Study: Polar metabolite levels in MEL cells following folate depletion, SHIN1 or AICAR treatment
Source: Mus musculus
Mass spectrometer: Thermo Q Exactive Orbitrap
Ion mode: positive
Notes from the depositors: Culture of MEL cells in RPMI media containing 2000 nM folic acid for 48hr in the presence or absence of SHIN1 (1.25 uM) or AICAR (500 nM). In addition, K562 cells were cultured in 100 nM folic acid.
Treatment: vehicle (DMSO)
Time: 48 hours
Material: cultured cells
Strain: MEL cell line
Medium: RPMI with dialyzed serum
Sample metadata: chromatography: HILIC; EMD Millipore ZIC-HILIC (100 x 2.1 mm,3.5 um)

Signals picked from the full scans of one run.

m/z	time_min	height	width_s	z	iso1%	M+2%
83.067	1.96	4.7e5	10	-	-	-
498.283	1.96	4.0e5	14	1	48	-
357.237	1.96	3.7e5	4	-	-	-
177.055	1.96	3.6e5	7	-	-	-
581.309	1.96	3.2e5	10	-	-	-
546.356	1.96	3.0e5	16	-	-	-
426.125	1.96	3.0e5	9	-	-	-
344.207	1.96	2.7e5	6	-	-	-
315.195	1.96	2.7e5	10	-	-	-
357.356	1.96	2.6e5	9	-	-	-
341.207	1.96	2.5e5	4	-	-	-
269.211	1.96	2.4e5	6	-	-	-
482.132	1.96	2.3e5	9	-	-	-
284.222	1.97	9.2e5	10	-	-	-
356.352	1.97	6.5e5	17	-	-	-
294.243	1.97	5.6e5	14	-	-	-
288.290	1.97	4.6e5	16	-	-	-
316.321	1.97	2.7e5	10	-	-	-
163.076	1.99	1.0e6	10	-	-	-
702.543	1.99	1.0e6	58	1	47	-
158.154	1.99	1.0e6	9	-	-	-
192.138	1.99	8.1e5	7	-	-	-
330.337	1.99	7.6e5	19	1	29	-
466.137	1.99	7.3e5	6	1	10	-
237.160	1.99	7.2e5	14	-	-	-
211.170	1.99	6.0e5	12	-	-	-
193.159	1.99	5.8e5	12	-	-	-
510.393	1.99	5.6e5	18	1	46	-
309.227	1.99	5.3e5	4	-	-	-
266.123	1.99	5.2e5	6	-	-	-
510.356	1.99	4.6e5	14	1	14	-
480.309	1.99	4.2e5	17	1	16	-
401.262	1.99	4.0e5	4	-	-	-
480.345	1.99	3.6e5	17	-	-	-
599.319	1.99	3.0e5	10	-	-	-
422.110	1.99	4.9e5	7	-	-	-
73.029	2.01	1.7e6	7	-	-	-
189.040	2.01	1.6e6	9	-	-	-
508.377	2.01	1.2e6	19	1	35	-
105.055	2.01	1.1e6	7	-	-	-
87.044	2.01	1.0e6	7	-	-	-
259.022	2.01	9.7e5	7	-	-	-
214.180	2.01	8.4e5	14	-	-	-
217.107	2.01	8.4e5	13	-	-	-
113.060	2.01	6.8e5	12	-	-	-
608.386	2.01	6.2e5	12	-	-	-
239.089	2.01	5.9e5	6	-	-	-
601.335	2.01	4.9e5	12	-	-	-
207.050	2.01	4.8e5	6	-	-	-
482.325	2.01	4.7e5	12	-	-	-
575.356	2.01	4.2e5	16	-	-	-
169.086	2.01	4.0e5	10	-	-	-
288.181	2.01	3.9e5	9	-	-	-
740.558	2.01	3.6e5	7	-	-	-
377.233	2.01	3.6e5	10	-	-	-
438.298	2.01	3.2e5	14	-	-	-
210.076	2.01	3.0e5	6	-	-	-
327.228	2.01	2.8e5	9	-	-	-
508.341	2.01	2.6e5	16	-	-	-
326.253	2.01	2.6e5	4	-	-	-
317.211	2.01	2.6e5	4	-	-	-
489.315	2.01	2.5e5	6	-	-	-
212.165	2.01	2.4e5	6	-	-	-
498.347	2.01	5.8e5	15	-	-	-
225.087	2.03	1.3e6	13	-	-	-
196.061	2.03	1.1e6	13	-	-	-
255.159	2.03	7.8e5	9	-	-	-
256.045	2.03	6.8e5	6	-	-	-
207.159	2.03	6.5e5	7	-	-	-
200.165	2.03	6.0e5	13	-	-	-
272.186	2.03	5.4e5	9	-	-	-
652.412	2.03	5.3e5	10	-	-	-
264.072	2.03	3.7e5	8	-	-	-
261.072	2.03	3.6e5	6	-	-	-
544.340	2.03	3.5e5	16	-	-	-
385.147	2.03	3.2e5	7	-	-	-
365.301	2.03	3.2e5	12	-	-	-
706.572	2.03	3.1e5	13	-	-	-
326.108	2.03	2.9e5	4	-	-	-
518.320	2.04	3.7e5	13	1	16	-
251.185	2.06	2.1e6	7	-	-	-
230.212	2.06	1.1e6	10	-	-	-
214.082	2.06	8.0e5	6	-	-	-
495.328	2.06	4.4e5	15	-	-	-
302.305	2.06	3.4e5	16	-	-	-
272.222	2.06	3.4e5	7	-	-	-
454.294	2.06	3.3e5	14	-	-	-
270.206	2.06	3.1e5	9	-	-	-
380.192	2.06	6.8e5	9	1	26	-
313.212	2.06	4.0e5	9	1	16	-
286.103	2.08	1.3e6	8	-	-	-
284.088	2.08	1.2e6	10	-	-	-
520.334	2.08	1.2e6	9	1	27	-
758.601	2.08	9.5e5	19	-	-	-
135.102	2.08	8.0e5	6	-	-	-
531.330	2.08	7.9e5	16	1	36	-
324.228	2.08	7.4e5	13	1	26	-
477.311	2.08	4.9e5	7	-	-	-
160.043	2.08	4.5e5	6	-	-	-
203.055	2.08	4.4e5	9	-	-	-
